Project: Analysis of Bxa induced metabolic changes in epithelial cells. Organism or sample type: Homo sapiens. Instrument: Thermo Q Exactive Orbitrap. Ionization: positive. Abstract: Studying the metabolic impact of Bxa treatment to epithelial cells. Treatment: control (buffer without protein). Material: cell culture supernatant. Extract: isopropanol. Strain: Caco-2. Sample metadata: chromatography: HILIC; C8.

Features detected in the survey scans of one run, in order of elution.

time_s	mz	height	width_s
469	88.039	3.6e4	3
469	196.868	3.3e4	4
469	345.026	1.9e4	3
469	297.058	1.3e5	6
469	301.963	1.2e5	5
469	361.000	5.0e4	3
469	369.950	2.1e4	5
469	437.207	2.0e4	10
469	558.296	7.5e4	3
469	546.296	3.2e4	4
469	542.323	2.0e4	4
470	150.112	1.0e5	5
470	520.340	6.4e4	3
470	285.989	4.9e4	5
470	188.068	3.8e4	8
470	180.894	3.4e4	5
470	677.295	2.2e4	3
470	691.310	2.1e4	3
470	158.027	8.9e4	36
470	675.336	4.7e4	4
470	661.321	4.5e4	3
470	245.150	2.1e4	3
470	453.912	1.9e4	5
470	218.001	1.9e4	5
470	255.098	1.0e5	4
470	618.257	5.9e4	4
470	508.340	3.7e4	3
471	123.055	4.3e4	4
471	645.347	2.6e4	4
471	74.096	1.2e5	10
471	266.152	3.8e4	9
471	104.107	3.5e4	3
471	194.118	3.0e4	8
471	330.301	2.5e4	9
471	310.913	2.0e4	4
471	152.071	1.1e5	9
471	172.094	6.3e4	6
471	659.362	3.8e4	4
471	158.964	3.6e4	5
471	300.004	3.6e4	16
471	462.862	1.9e4	3
472	602.284	1.7e5	4
472	226.952	1.0e5	4
472	90.977	3.0e4	6
472	378.901	2.1e4	3
472	264.181	1.8e4	3
472	146.980	3.6e4	8
472	645.326	3.1e4	2
472	670.271	2.8e4	3
472	727.350	2.1e4	3
472	629.352	5.7e4	2
472	654.297	4.7e4	2
472	697.339	3.6e4	2
472	345.005	2.5e4	4
472	421.943	1.8e4	4
473	148.097	1.2e5	3
473	120.102	1.2e5	4
473	359.021	6.5e4	4
473	244.154	3.3e4	3
473	584.294	2.0e4	4
473	360.979	1.8e4	3
473	307.007	1.8e4	3
473	301.942	1.1e5	3
473	532.281	8.7e4	4
473	374.995	3.0e4	4
473	480.959	2.8e4	7
473	291.033	2.8e4	6
473	317.916	2.6e4	4
473	353.955	1.9e4	3
473	360.958	3.6e4	4
473	581.080	2.1e4	5
473	233.954	1.9e4	4
473	539.975	1.9e4	4
473	651.005	1.9e4	4
473	703.018	1.9e4	5
474	516.307	1.0e5	3
474	396.998	6.5e4	7
474	635.031	5.4e4	5
474	464.985	4.7e4	7
474	508.377	4.3e4	3
474	591.989	3.4e4	5
474	160.108	3.1e4	3
474	532.973	2.3e4	8
474	755.032	2.2e4	3
474	520.281	2.1e4	4
474	522.064	1.9e4	8
474	644.002	1.8e4	7
474	202.006	6.8e4	7
474	576.015	5.1e4	6
474	217.980	3.3e4	6
474	687.044	3.2e4	6
474	412.972	3.1e4	6
474	628.028	2.5e4	6
474	470.050	2.2e4	6
475	508.027	8.0e4	6
475	678.073	5.6e4	4
475	524.001	4.3e4	5
475	482.325	9.9e4	3
475	649.068	2.0e4	6
475	388.026	1.2e5	4
